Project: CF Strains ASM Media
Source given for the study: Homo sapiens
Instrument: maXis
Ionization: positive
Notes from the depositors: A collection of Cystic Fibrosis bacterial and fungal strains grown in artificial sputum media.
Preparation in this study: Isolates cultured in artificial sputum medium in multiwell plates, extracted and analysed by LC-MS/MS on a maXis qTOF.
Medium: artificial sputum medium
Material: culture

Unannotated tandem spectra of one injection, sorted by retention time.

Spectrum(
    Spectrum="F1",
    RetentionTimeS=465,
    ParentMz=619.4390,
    mz_values=[133.085, 176.995, 216.756, 264.264, 269.944, 306.811, 311.874, 319.227, 321.238, 322.243, 323.255, 324.256, 379.168, 391.982, 397.179, 413.979, 415.973, 477.985, 539.297, 540.008, 558.017, 619.443],
    intensity_values=[10, 11, 10, 10, 11, 11, 9, 11, 100, 34, 16, 9, 15, 10, 11, 14, 13, 21, 10, 26, 13, 25]
)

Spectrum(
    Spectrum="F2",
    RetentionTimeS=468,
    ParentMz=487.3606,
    mz_values=[143.143, 203.183, 211.081, 217.140, 231.122, 242.284, 324.912, 325.217, 330.161, 343.226, 344.224, 344.328, 358.197, 359.187, 361.690, 371.061, 371.202, 375.177, 376.190, 425.333, 439.786, 487.360],
    intensity_values=[11, 12, 12, 13, 9, 11, 12, 9, 12, 18, 12, 13, 12, 9, 11, 10, 15, 13, 9, 9, 14, 100]
)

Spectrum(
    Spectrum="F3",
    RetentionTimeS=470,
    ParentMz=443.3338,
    mz_values=[102.091, 168.982, 177.008, 177.961, 236.942, 267.117, 283.089, 284.261, 301.286, 324.181, 340.318, 340.346, 342.044, 364.295, 371.175, 385.223, 395.161, 402.325, 440.319, 440.402, 441.350, 443.334],
    intensity_values=[8, 13, 9, 11, 8, 8, 7, 7, 9, 7, 12, 8, 8, 10, 10, 7, 6, 8, 8, 10, 8, 100]
)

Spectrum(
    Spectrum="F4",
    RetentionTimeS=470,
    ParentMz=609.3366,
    mz_values=[124.117, 146.057, 160.038, 184.073, 196.871, 207.097, 263.164, 264.285, 281.246, 311.245, 312.256, 314.339, 316.921, 319.133, 321.238, 405.305, 425.399, 464.518, 516.422, 606.036, 607.373, 609.337],
    intensity_values=[10, 9, 10, 17, 13, 8, 12, 8, 10, 8, 9, 10, 9, 9, 9, 10, 17, 12, 8, 11, 9, 100]
)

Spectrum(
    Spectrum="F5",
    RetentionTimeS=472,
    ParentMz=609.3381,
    mz_values=[104.106, 106.054, 109.103, 166.926, 184.077, 221.970, 243.077, 247.992, 311.253, 322.269, 341.295, 345.032, 353.226, 353.319, 355.115, 369.316, 379.164, 403.195, 425.406, 438.398, 552.875, 609.336],
    intensity_values=[14, 13, 10, 10, 16, 13, 12, 11, 28, 11, 10, 10, 12, 10, 13, 12, 12, 11, 12, 11, 11, 100]
)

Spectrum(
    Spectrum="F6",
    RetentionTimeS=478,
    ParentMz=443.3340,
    mz_values=[102.090, 123.054, 164.990, 223.085, 225.163, 239.065, 240.268, 242.969, 254.128, 259.050, 278.231, 284.262, 285.224, 326.308, 340.341, 368.332, 379.324, 411.973, 416.285, 418.958, 441.656, 443.333],
    intensity_values=[7, 8, 10, 7, 9, 9, 9, 10, 7, 9, 8, 6, 8, 8, 7, 10, 7, 7, 9, 8, 7, 100]
)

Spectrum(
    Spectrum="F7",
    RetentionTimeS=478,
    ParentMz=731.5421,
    mz_values=[97.101, 136.095, 184.074, 185.075, 200.928, 282.277, 319.215, 342.236, 343.220, 377.267, 378.271, 378.329, 379.278, 589.538, 591.536, 592.536, 729.427],
    intensity_values=[4, 5, 32, 5, 4, 6, 4, 4, 6, 100, 18, 4, 9, 9, 5, 4, 4]
)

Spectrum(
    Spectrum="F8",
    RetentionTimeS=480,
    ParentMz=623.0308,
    mz_values=[115.090, 125.989, 143.122, 245.937, 264.263, 287.940, 290.008, 319.936, 329.951, 342.125, 351.964, 357.701, 455.989, 477.852, 477.983, 483.424, 512.604, 540.005, 541.003, 558.021, 620.432, 623.028],
    intensity_values=[19, 21, 19, 19, 24, 18, 17, 18, 18, 20, 17, 22, 20, 17, 31, 17, 21, 57, 26, 27, 21, 100]
)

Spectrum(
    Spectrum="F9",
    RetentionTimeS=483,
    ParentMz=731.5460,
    mz_values=[86.098, 91.038, 124.997, 145.088, 184.045, 184.074, 185.078, 205.110, 233.030, 235.211, 309.359, 343.285, 344.221, 375.285, 377.267, 378.269, 379.286, 589.522, 590.509, 591.540],
    intensity_values=[5, 5, 6, 5, 6, 47, 4, 4, 4, 4, 4, 5, 6, 4, 100, 19, 7, 4, 5, 5]
)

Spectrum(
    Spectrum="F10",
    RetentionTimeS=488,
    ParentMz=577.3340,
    mz_values=[69.065, 104.995, 107.966, 117.067, 172.084, 175.133, 215.103, 233.115, 243.138, 262.144, 276.123, 296.287, 313.843, 379.172, 380.269, 407.199, 408.203, 409.203, 462.559, 528.426, 575.406, 577.336],
    intensity_values=[12, 12, 10, 11, 15, 16, 11, 32, 10, 21, 14, 11, 14, 100, 14, 25, 14, 11, 13, 12, 16, 15]
)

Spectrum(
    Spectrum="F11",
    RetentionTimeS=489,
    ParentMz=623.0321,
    mz_values=[155.012, 252.273, 261.038, 264.269, 266.987, 290.940, 333.180, 333.284, 354.939, 363.166, 369.263, 374.958, 393.971, 413.965, 473.984, 475.990, 494.043, 540.001, 541.009, 558.025, 619.424, 623.037],
    intensity_values=[27, 22, 21, 57, 22, 34, 25, 24, 24, 24, 24, 22, 47, 33, 22, 26, 24, 100, 45, 21, 26, 82]
)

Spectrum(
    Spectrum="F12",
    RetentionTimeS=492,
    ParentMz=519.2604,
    mz_values=[140.070, 149.134, 158.116, 196.183, 211.090, 219.224, 232.042, 235.214, 239.231, 251.142, 254.045, 281.290, 284.178, 304.997, 308.104, 315.179, 348.252, 364.166, 404.282, 432.343, 504.396, 519.260],
    intensity_values=[6, 7, 8, 6, 6, 6, 6, 10, 7, 8, 7, 8, 7, 9, 6, 7, 7, 7, 7, 6, 7, 100]
)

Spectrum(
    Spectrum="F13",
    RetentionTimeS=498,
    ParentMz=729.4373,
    mz_values=[86.113, 97.065, 137.138, 164.015, 181.035, 184.074, 186.874, 325.227, 361.187, 415.279, 437.323, 438.340, 459.043, 459.286, 475.287, 542.487, 544.497, 563.508, 589.515, 591.533, 607.742, 729.435],
    intensity_values=[13, 15, 12, 23, 14, 100, 15, 14, 13, 13, 19, 14, 15, 12, 15, 18, 17, 16, 20, 19, 14, 38]
)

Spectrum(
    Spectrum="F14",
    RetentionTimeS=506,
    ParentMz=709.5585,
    mz_values=[184.075, 353.267, 353.776, 354.273, 355.271, 378.336, 379.283, 380.286, 381.287, 652.470],
    intensity_values=[5, 100, 4, 26, 6, 7, 93, 32, 6, 4]
)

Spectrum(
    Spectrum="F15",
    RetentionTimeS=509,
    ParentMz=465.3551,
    mz_values=[102.094, 112.097, 134.087, 159.022, 184.958, 187.144, 207.052, 212.088, 311.194, 311.298, 327.221, 336.232, 353.226, 368.352, 369.390, 371.088, 391.378, 397.255, 432.373, 445.382, 453.202, 465.354],
    intensity_values=[12, 19, 12, 12, 15, 9, 7, 17, 11, 23, 11, 10, 20, 23, 8, 7, 9, 10, 8, 14, 9, 100]
)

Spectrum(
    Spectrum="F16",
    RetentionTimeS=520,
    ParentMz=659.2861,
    mz_values=[184.069, 187.140, 203.123, 212.139, 242.287, 246.117, 265.252, 281.973, 296.106, 301.207, 303.083, 304.975, 313.279, 325.209, 337.271, 383.146, 464.896, 465.295, 495.267, 551.330, 657.592, 659.286],
    intensity_values=[11, 9, 13, 10, 9, 11, 9, 11, 9, 9, 13, 9, 9, 9, 9, 9, 8, 9, 10, 14, 10, 100]
)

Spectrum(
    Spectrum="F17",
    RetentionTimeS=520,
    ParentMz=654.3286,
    mz_values=[133.097, 206.083, 226.961, 230.250, 254.984, 264.269, 327.198, 336.103, 338.038, 353.241, 393.086, 419.271, 510.463, 525.184, 526.179, 529.880, 579.178, 581.239, 582.249, 614.996, 637.303, 638.314],
    intensity_values=[10, 11, 11, 10, 11, 16, 10, 11, 11, 10, 15, 9, 9, 17, 11, 9, 9, 100, 50, 9, 60, 15]
)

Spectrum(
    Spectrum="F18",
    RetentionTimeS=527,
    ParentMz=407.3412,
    mz_values=[97.104, 123.085, 124.999, 133.058, 142.998, 150.981, 166.085, 169.015, 174.996, 181.048, 182.086, 184.075, 196.094, 199.024, 201.178, 217.934, 222.231, 264.265, 299.078, 327.274, 405.413, 407.339],
    intensity_values=[17, 10, 13, 12, 11, 15, 10, 11, 13, 10, 16, 62, 15, 10, 15, 11, 13, 12, 11, 13, 14, 100]
)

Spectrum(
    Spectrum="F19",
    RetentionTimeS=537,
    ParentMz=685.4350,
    mz_values=[87.045, 113.065, 121.115, 131.046, 143.105, 161.084, 175.057, 184.072, 243.223, 273.277, 284.822, 288.153, 301.211, 337.790, 341.038, 353.288, 361.214, 512.213, 547.478, 596.286, 597.316, 685.436],
    intensity_values=[11, 12, 12, 11, 9, 8, 9, 13, 14, 9, 11, 12, 12, 11, 13, 9, 9, 8, 13, 11, 10, 100]
)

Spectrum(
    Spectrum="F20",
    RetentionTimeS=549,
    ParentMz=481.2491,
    mz_values=[95.082, 116.074, 123.051, 158.965, 165.026, 184.070, 199.062, 231.077, 235.044, 273.182, 275.082, 289.359, 300.057, 306.134, 309.121, 354.217, 358.326, 386.997, 390.800, 399.298, 407.338, 481.248],
    intensity_values=[14, 10, 12, 11, 11, 13, 13, 9, 15, 11, 16, 14, 9, 13, 12, 10, 10, 9, 16, 15, 14, 100]
)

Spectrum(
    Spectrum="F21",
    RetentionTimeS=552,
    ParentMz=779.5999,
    mz_values=[86.096, 133.088, 146.983, 179.916, 184.074, 185.073, 197.963, 381.299, 382.298, 385.247, 421.292, 422.298, 598.498, 683.603, 721.472],
    intensity_values=[8, 4, 7, 4, 100, 9, 6, 9, 9, 4, 57, 12, 4, 4, 6]
)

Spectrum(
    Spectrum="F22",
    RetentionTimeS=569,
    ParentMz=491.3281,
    mz_values=[103.040, 104.108, 121.104, 150.026, 180.933, 181.032, 197.075, 198.081, 211.087, 212.097, 213.095, 221.219, 222.112, 224.998, 243.142, 246.227, 275.166, 337.260, 375.254, 377.128, 473.296, 489.397],
    intensity_values=[8, 10, 10, 6, 8, 7, 29, 7, 18, 100, 32, 5, 7, 5, 8, 8, 5, 7, 4, 4, 5, 6]
)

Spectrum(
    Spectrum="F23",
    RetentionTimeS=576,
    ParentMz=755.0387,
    mz_values=[117.091, 121.100, 137.106, 175.132, 184.075, 186.122, 203.021, 213.175, 215.148, 233.178, 239.123, 244.168, 263.995, 273.185, 302.209, 336.352, 339.300, 447.713, 611.547, 613.540, 659.598, 744.065],
    intensity_values=[23, 8, 8, 26, 100, 10, 8, 8, 15, 10, 8, 8, 9, 7, 8, 8, 10, 8, 9, 9, 8, 8]
)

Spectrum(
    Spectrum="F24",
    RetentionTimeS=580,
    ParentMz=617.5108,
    mz_values=[87.047, 87.082, 117.099, 169.083, 181.054, 182.085, 237.090, 260.165, 270.939, 338.250, 423.233, 461.462, 477.993, 487.329, 490.295, 540.001, 540.016, 558.021, 615.447, 615.584, 615.626, 617.510],
    intensity_values=[32, 34, 30, 27, 29, 30, 25, 31, 37, 28, 26, 25, 59, 31, 26, 35, 33, 44, 36, 78, 26, 100]
)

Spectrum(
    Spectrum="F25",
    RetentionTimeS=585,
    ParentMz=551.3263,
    mz_values=[87.045, 107.082, 111.120, 161.150, 171.011, 173.076, 184.083, 187.143, 207.209, 209.119, 213.156, 221.145, 242.173, 252.265, 264.269, 282.274, 298.349, 300.287, 325.070, 405.158, 477.301, 551.325],
    intensity_values=[15, 15, 11, 12, 20, 14, 19, 13, 14, 13, 14, 15, 12, 12, 37, 12, 12, 13, 10, 12, 11, 100]
)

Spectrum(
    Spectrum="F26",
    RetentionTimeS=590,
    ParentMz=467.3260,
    mz_values=[73.054, 118.089, 179.001, 179.061, 180.997, 182.106, 183.068, 197.008, 197.071, 198.075, 210.995, 211.087, 212.095, 213.095, 214.093, 225.136, 230.993, 257.246, 356.251, 461.906, 465.218, 465.428],
    intensity_values=[10, 9, 10, 9, 8, 10, 10, 8, 26, 17, 8, 31, 100, 35, 12, 9, 11, 9, 10, 9, 9, 8]
)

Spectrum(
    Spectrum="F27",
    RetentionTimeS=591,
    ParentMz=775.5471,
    mz_values=[91.051, 99.081, 115.075, 117.093, 118.096, 131.039, 157.119, 175.135, 181.123, 184.072, 186.123, 215.153, 231.158, 233.175, 273.184, 371.286, 385.289, 419.299, 482.888, 604.395, 638.580, 743.544],
    intensity_values=[21, 17, 17, 78, 18, 21, 32, 100, 19, 43, 41, 21, 19, 48, 22, 18, 22, 18, 17, 17, 20, 17]
)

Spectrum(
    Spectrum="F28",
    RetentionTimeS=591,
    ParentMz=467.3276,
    mz_values=[49.911, 89.059, 109.097, 118.093, 135.007, 139.110, 149.107, 179.002, 184.890, 186.054, 197.022, 197.078, 198.067, 211.088, 212.095, 213.092, 214.002, 280.983, 326.311, 405.287, 406.295, 419.780],
    intensity_values=[11, 9, 9, 9, 10, 9, 9, 8, 9, 10, 12, 10, 9, 15, 100, 22, 8, 8, 9, 16, 8, 10]
)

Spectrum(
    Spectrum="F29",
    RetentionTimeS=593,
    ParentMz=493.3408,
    mz_values=[129.933, 179.064, 197.072, 197.153, 208.889, 211.087, 211.121, 212.095, 213.095, 215.097, 226.154, 243.151, 256.888, 265.249, 321.117, 333.818, 336.803, 380.284, 397.789, 426.797, 432.384, 491.571],
    intensity_values=[5, 6, 62, 6, 5, 27, 6, 100, 40, 5, 5, 5, 6, 5, 6, 5, 6, 7, 5, 9, 5, 6]
)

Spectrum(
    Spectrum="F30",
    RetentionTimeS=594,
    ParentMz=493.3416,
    mz_values=[197.073, 198.076, 211.088, 212.095, 213.067, 213.098, 452.319],
    intensity_values=[28, 9, 15, 100, 4, 10, 4]
)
